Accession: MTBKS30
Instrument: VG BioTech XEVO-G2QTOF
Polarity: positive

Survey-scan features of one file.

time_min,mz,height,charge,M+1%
5.36,453.264,9.7e2,-,-
5.36,807.350,9.3e2,-,-
5.36,111.020,8.2e2,-,-
5.36,127.040,6.0e2,-,-
5.36,201.164,1.5e3,-,-
5.36,608.292,1.6e3,-,-
5.36,489.290,7.5e2,-,-
5.36,425.307,6.2e2,-,-
5.36,740.340,1.9e3,-,-
5.36,342.154,1.3e3,2,43
5.36,725.376,6.8e2,-,-
5.36,231.052,5.6e2,-,-
5.37,550.326,5.7e2,-,-
5.37,468.236,1.8e3,-,-
5.37,433.226,6.8e2,-,-
5.37,576.292,6.4e2,-,-
5.37,222.194,6.2e2,-,-
5.37,1337.544,5.9e2,-,-
5.37,219.174,1.2e3,-,-
5.37,147.117,7.1e2,-,-
5.37,470.252,7.1e2,-,-
5.37,487.260,2.0e3,-,-
5.37,1122.512,9.9e2,-,-
5.38,533.227,1.3e3,1,30
5.38,451.236,1.8e3,-,-
5.38,441.307,1.7e3,-,-
5.38,590.288,8.2e2,-,-
5.38,1319.517,7.3e2,-,-
5.38,1319.191,7.1e2,-,-
5.38,618.261,5.7e2,-,-
5.38,1318.849,8.6e2,1,43
5.38,1319.170,7.9e2,-,-
5.39,529.190,2.1e3,-,-
5.39,1183.431,1.4e3,-,-
5.39,586.238,8.4e2,-,-
5.39,567.221,1.3e3,-,-
5.39,1318.492,6.5e2,-,-
5.39,1069.477,9.9e2,-,-
5.39,1051.455,7.1e2,-,-
5.39,1149.426,5.5e2,-,-
5.39,1049.456,1.9e3,-,-
5.39,1068.454,1.2e3,-,-
5.39,235.168,8.1e2,1,23
5.39,483.224,1.4e3,1,30
5.39,1192.937,6.8e2,-,-
5.39,235.171,6.7e2,1,28
5.40,1287.633,1.2e3,-,-
5.40,1049.474,1.1e3,-,-
5.40,503.211,7.3e2,-,-
5.40,1251.608,7.0e2,-,-
5.40,1313.593,8.0e2,-,-
5.40,1071.518,8.8e2,-,-
5.40,550.211,7.1e2,-,-
5.40,1147.414,1.1e3,-,-
5.40,1193.450,8.6e2,-,-
5.40,1314.580,8.4e2,1,42
5.40,1233.620,8.0e2,-,-
5.40,530.193,6.2e2,-,-
5.40,671.339,5.8e2,-,-
5.40,1053.489,6.7e2,-,-
5.40,690.372,5.8e2,-,-
5.40,1462.076,5.5e2,-,-
5.41,1313.579,1.2e3,-,-
5.41,1147.434,8.5e2,-,-
5.41,1205.437,8.4e2,1,41
5.41,365.139,7.8e2,-,-
5.41,171.096,7.6e2,-,-
5.41,1252.646,7.0e2,1,61
5.41,1186.467,6.8e2,-,-
5.41,1169.447,6.3e2,-,-
5.41,1272.653,6.3e2,-,-
5.41,1205.487,1.2e3,-,-
5.41,435.260,7.9e2,-,-
5.41,1335.641,8.4e2,-,-
5.41,273.223,7.8e2,-,-
5.41,1005.518,1.2e3,-,-
5.41,459.308,9.5e2,-,-
5.41,408.265,7.8e2,-,-
5.41,558.290,8.8e2,-,-
5.41,1453.587,7.6e2,-,-
5.41,1042.552,7.3e2,-,-
5.42,750.381,1.2e3,-,-
5.42,1331.591,9.0e2,1,79
5.42,987.514,7.5e2,-,-
5.42,1462.106,6.3e2,-,-
5.42,483.313,6.1e2,-,-
5.42,935.408,5.9e2,-,-
5.42,710.377,5.5e2,-,-
5.42,1251.628,1.7e3,-,-
5.42,255.211,1.4e3,-,-
5.42,1101.546,7.5e2,-,-
5.42,231.051,7.4e2,-,-
5.42,409.164,6.5e2,-,-
5.42,187.096,6.2e2,-,-
5.42,1161.474,5.5e2,-,-
5.42,1119.558,1.5e3,1,70
5.42,1185.421,6.3e2,-,-
5.42,1352.605,1.4e3,-,-
5.42,1042.539,8.7e2,1,40
5.42,784.406,8.7e2,-,-
5.42,671.347,7.8e2,1,49
5.42,1106.482,6.2e2,-,-
5.42,1023.530,1.6e3,1,51
5.42,1335.619,1.5e3,1,69
5.42,551.232,1.4e3,-,-
5.42,408.262,1.0e3,-,-
5.42,1124.522,9.1e2,-,-
5.42,483.306,7.3e2,-,-
5.42,1005.545,7.2e2,-,-
5.43,1089.520,8.2e2,-,-
5.43,253.193,6.2e2,-,-
5.43,1251.650,1.2e3,-,-
5.43,1087.463,1.1e3,-,-
5.43,143.070,9.4e2,-,-
5.43,1192.458,8.2e2,-,-
5.43,1290.669,7.8e2,-,-
5.43,231.048,7.2e2,-,-
5.43,1205.461,2.1e3,-,-
5.43,1005.505,1.3e3,-,-
5.43,406.279,6.2e2,-,-
5.43,1272.663,5.6e2,-,-
5.43,453.264,1.3e3,-,-
5.43,1201.977,1.1e3,1,32
5.43,987.513,9.3e2,-,-
5.43,1453.567,9.1e2,-,-
5.43,413.217,8.7e2,-,-
5.43,1206.486,7.1e2,-,-
5.43,1252.629,9.2e2,-,-
5.43,1186.468,7.3e2,-,-
5.43,1101.545,6.3e2,1,82
5.43,1106.522,5.9e2,-,-
5.44,171.093,8.8e2,-,-
5.44,1088.487,7.7e2,-,-
5.44,283.207,7.4e2,-,-
5.44,1153.981,7.3e2,-,-
5.44,1462.620,6.2e2,-,-
5.44,1335.632,9.2e2,1,65
5.44,409.169,8.1e2,-,-
5.44,1151.449,7.8e2,-,-
5.44,1193.952,6.6e2,1,35
5.44,1370.605,1.8e3,-,-
5.44,1124.495,1.5e3,-,-
5.44,1167.421,1.3e3,-,-
5.44,435.253,1.2e3,-,-
5.44,1153.479,1.2e3,-,-
5.44,469.249,1.1e3,-,-
5.44,1071.510,9.5e2,-,-
5.44,1024.548,8.5e2,-,-
5.44,365.142,8.2e2,-,-
5.44,125.060,7.5e2,-,-
5.44,1494.062,7.0e2,-,-
5.44,1068.492,6.6e2,-,-
5.44,1107.511,6.2e2,-,-
5.44,1452.602,5.8e2,1,134
5.44,1087.465,1.2e3,-,-
5.44,1335.606,1.1e3,-,-
5.44,586.227,1.8e3,-,-
5.44,1041.541,1.5e3,1,43
5.44,1089.499,9.7e2,1,53
5.44,1184.945,5.5e2,-,-
5.44,502.320,5.5e2,-,-
5.44,709.371,1.4e3,-,-
5.44,534.227,8.1e2,-,-
5.44,1463.097,7.0e2,-,-
5.45,1185.436,1.6e3,1,67
5.45,1071.493,1.5e3,-,-
5.45,151.075,1.4e3,-,-
5.45,1069.477,8.1e2,-,-
5.45,590.268,5.7e2,-,-
5.45,1049.466,1.1e3,-,-
5.45,1493.593,7.4e2,-,-
5.45,1068.468,1.5e3,-,-
5.45,1370.641,1.3e3,-,-
5.45,1072.493,8.7e2,-,-
5.45,1153.966,7.4e2,-,-
5.45,1444.593,6.5e2,-,-
5.45,379.121,6.2e2,-,-
5.45,318.177,5.8e2,-,-
5.45,1161.490,1.0e3,-,-
5.45,1169.465,7.8e2,-,-
5.46,1152.468,1.7e3,-,-
5.46,1453.086,1.2e3,2,107
5.46,1024.530,1.1e3,-,-
5.46,435.257,9.6e2,1,35
5.46,171.090,8.8e2,-,-
5.46,935.415,8.4e2,-,-
5.46,1119.544,7.3e2,-,-
5.46,1053.472,6.6e2,1,69
5.46,318.182,5.9e2,-,-
5.46,124.084,1.0e3,-,-
5.46,567.221,9.4e2,-,-
5.46,203.180,7.4e2,-,-
5.46,1049.432,6.7e2,-,-
5.46,1147.439,6.2e2,-,-
5.46,1050.464,5.6e2,1,61
5.46,1168.429,7.2e2,-,-
5.46,1147.424,7.0e2,-,-
5.46,534.221,6.9e2,-,-
5.46,1162.981,6.7e2,-,-
5.46,1143.965,6.7e2,-,-
5.46,311.200,6.7e2,-,-
5.46,1183.948,1.0e3,-,-
5.46,1493.569,9.2e2,-,-
5.46,1351.589,7.5e2,-,-
5.46,751.309,7.4e2,1,34
5.46,1168.447,6.7e2,-,-
5.46,1463.075,6.1e2,-,-
5.46,1492.554,5.5e2,1,140
5.46,1005.519,1.7e3,-,-
5.47,1152.973,1.5e3,-,-
5.47,281.154,1.3e3,-,-
5.47,1462.092,1.0e3,2,102
5.47,1153.454,8.7e2,-,-
5.47,1287.683,1.2e3,-,-
5.47,459.314,8.3e2,-,-
5.47,1042.539,8.0e2,1,41
5.47,917.403,6.1e2,-,-
5.47,1167.446,2.1e3,-,-
5.47,1493.065,1.0e3,-,-
5.47,1452.584,8.5e2,-,-
5.47,1186.463,7.9e2,-,-
5.47,1192.446,1.7e3,2,110
5.47,1023.534,1.4e3,1,46
5.47,567.211,1.1e3,-,-
5.47,1454.088,9.2e2,1,35
5.47,95.085,7.2e2,-,-
5.47,219.175,7.0e2,-,-
5.47,1161.478,1.2e3,2,107
5.47,1461.590,8.2e2,-,-
5.47,1444.068,6.7e2,2,117
5.47,1143.986,6.6e2,1,62
5.47,1206.451,6.3e2,-,-
5.48,1067.454,1.8e3,-,-
5.48,1153.492,7.8e2,-,-
5.48,1193.963,1.0e3,-,-
5.48,1463.094,9.2e2,1,29
5.48,1492.580,8.0e2,-,-
5.48,935.404,5.6e2,-,-
5.48,107.086,1.3e3,-,-
5.48,1162.471,1.0e3,1,28
5.48,1196.997,6.2e2,-,-
5.48,988.513,5.5e2,-,-
5.48,1162.482,1.1e3,-,-
5.48,1493.039,8.4e2,-,-
5.48,1270.660,7.8e2,-,-
5.48,435.261,6.2e2,-,-
5.48,126.099,1.3e3,-,-
5.48,171.093,1.1e3,-,-
5.48,398.133,9.6e2,1,33
5.48,201.167,8.7e2,-,-
5.48,1072.503,6.4e2,-,-
5.48,425.303,1.4e3,-,-
5.48,1287.635,9.3e2,-,-
5.48,1152.487,9.0e2,1,111
5.49,767.382,2.1e3,-,-
5.49,1129.398,6.3e2,-,-
5.49,406.205,1.5e3,1,26
5.49,1068.482,1.3e3,-,-
5.49,1494.073,8.8e2,-,-
5.49,1006.531,8.6e2,-,-
5.49,1106.477,6.4e2,-,-
5.49,413.204,6.2e2,-,-
5.49,1192.455,1.4e3,1,104
5.49,1197.485,8.9e2,1,58
5.49,935.416,7.6e2,1,57
5.49,424.289,6.9e2,-,-
5.49,737.318,6.2e2,-,-
5.49,1193.561,1.7e3,1,62
5.49,425.306,1.5e3,1,36
5.49,407.294,1.1e3,1,32
5.49,1152.993,7.3e2,-,-
5.49,1494.571,5.6e2,-,-
5.49,398.136,8.5e2,-,-
5.49,1069.468,6.8e2,-,-
5.49,1288.637,6.0e2,-,-
5.50,1167.438,1.7e3,-,-
5.50,751.302,7.3e2,-,-
5.50,1198.002,6.4e2,-,-
5.50,1492.550,5.5e2,-,-
5.50,1067.470,1.7e3,-,-
5.50,1124.508,1.6e3,-,-
5.50,1369.636,7.2e2,-,-
5.50,1042.550,6.6e2,-,-
5.50,215.179,6.0e2,-,-
5.50,1347.626,5.9e2,-,-
5.50,1162.982,5.8e2,-,-
5.50,529.189,1.3e3,-,-
5.50,869.451,7.8e2,1,39
5.50,1444.567,6.0e2,1,44
5.50,444.319,6.0e2,-,-
5.50,1269.636,1.0e3,-,-
5.50,205.070,6.8e2,-,-
5.50,1143.971,6.2e2,1,47
5.50,407.252,5.5e2,-,-
5.51,487.262,1.8e3,-,-
5.51,1285.645,1.3e3,-,-
5.51,1005.530,1.1e3,-,-
5.51,1444.093,7.4e2,-,-
5.51,1287.665,5.7e2,-,-
5.51,1347.582,1.8e3,1,73
5.51,1267.634,1.5e3,1,65
5.51,1462.090,9.2e2,1,72
5.51,1287.638,8.1e2,-,-
5.51,1493.063,7.0e2,-,-
5.51,1049.443,5.9e2,1,87
5.51,255.211,1.1e3,-,-
5.51,1185.473,7.1e2,-,-
5.51,442.308,6.4e2,-,-
5.51,935.407,6.0e2,-,-
5.51,1193.592,6.8e2,1,54
5.51,432.221,6.2e2,-,-
5.51,1206.468,5.5e2,-,-
5.51,1492.574,7.1e2,1,91
5.51,1041.561,6.5e2,-,-
5.51,457.295,6.2e2,-,-
5.52,421.274,1.5e3,-,-
5.52,1267.612,1.2e3,-,-
5.52,1453.089,8.6e2,-,-
5.52,1286.666,8.0e2,-,-
5.52,1068.441,5.8e2,-,-
5.52,1286.634,8.5e2,-,-
5.52,1124.527,8.3e2,-,-
5.52,1452.567,6.1e2,-,-
5.52,935.426,5.8e2,-,-
5.52,1202.958,1.1e3,-,-
5.52,185.081,6.0e2,-,-
5.52,1069.478,5.5e2,-,-
5.52,1105.518,1.3e3,-,-
5.52,549.204,5.7e2,-,-
5.52,1005.507,7.3e2,-,-
5.52,1494.046,6.0e2,-,-
5.52,618.258,5.9e2,-,-
5.53,1161.469,7.3e2,2,145
5.53,1143.465,5.9e2,-,-
5.53,407.301,7.8e2,-,-
5.53,1068.488,7.6e2,-,-
5.53,1348.569,7.4e2,-,-
5.53,1285.621,7.1e2,-,-
5.53,767.395,5.8e2,-,-
5.53,707.363,1.1e3,-,-
5.53,737.336,6.5e2,-,-
5.53,1067.444,6.4e2,-,-
5.53,1193.541,5.6e2,-,-
5.54,1185.453,1.2e3,-,-
5.54,1153.483,8.7e2,-,-
5.54,567.218,8.7e2,1,25
5.54,1106.488,6.8e2,-,-
5.54,1493.081,5.6e2,-,-
5.54,1162.469,8.0e2,1,28
5.54,1124.489,7.9e2,-,-
5.54,1202.957,8.3e2,1,31
5.54,413.208,6.1e2,-,-
5.54,1462.114,5.9e2,-,-
5.54,586.222,1.4e3,-,-
5.54,1023.514,6.9e2,-,-
5.54,1166.418,1.0e3,-,-
5.54,215.180,6.2e2,-,-
5.55,556.271,9.5e2,-,-
5.55,1161.995,7.1e2,2,79
5.55,1463.089,5.6e2,-,-
5.55,1184.437,1.5e3,-,-
5.55,203.178,6.8e2,-,-
5.55,935.413,6.4e2,-,-
5.55,1087.477,1.2e3,-,-
5.55,468.254,1.1e3,-,-
5.55,618.264,6.8e2,-,-
5.55,398.132,6.5e2,-,-
5.55,719.334,5.8e2,1,42
5.55,1202.974,6.2e2,-,-
5.56,556.277,1.2e3,1,29
5.56,1124.528,6.2e2,-,-
5.56,1105.514,1.1e3,-,-
5.56,719.313,5.6e2,-,-
5.56,1193.433,6.5e2,-,-
5.56,221.190,5.8e2,-,-
5.56,487.269,8.2e2,-,-
5.56,1167.425,6.4e2,1,54
5.56,505.264,8.6e2,-,-
5.56,171.089,5.8e2,-,-
5.57,1152.964,7.5e2,1,24
5.57,1205.477,6.6e2,-,-
5.57,255.211,5.7e2,-,-
5.57,1067.485,6.6e2,-,-
5.57,275.200,1.9e3,1,21
5.57,425.306,6.1e2,-,-
5.57,423.289,8.0e2,-,-
5.57,737.330,7.2e2,-,-
5.58,556.270,6.7e2,-,-
5.58,1087.503,5.6e2,-,-
5.58,469.252,2.1e3,-,-
5.58,421.276,8.0e2,-,-
5.58,468.246,1.3e3,-,-
5.58,451.238,1.1e3,1,35
5.58,1183.471,6.6e2,-,-
5.58,574.273,1.1e3,1,24
5.59,1184.457,1.0e3,-,-
5.59,1185.441,6.7e2,-,-
5.59,1087.484,6.3e2,-,-
5.59,706.362,5.5e2,-,-
5.59,451.246,1.3e3,1,25
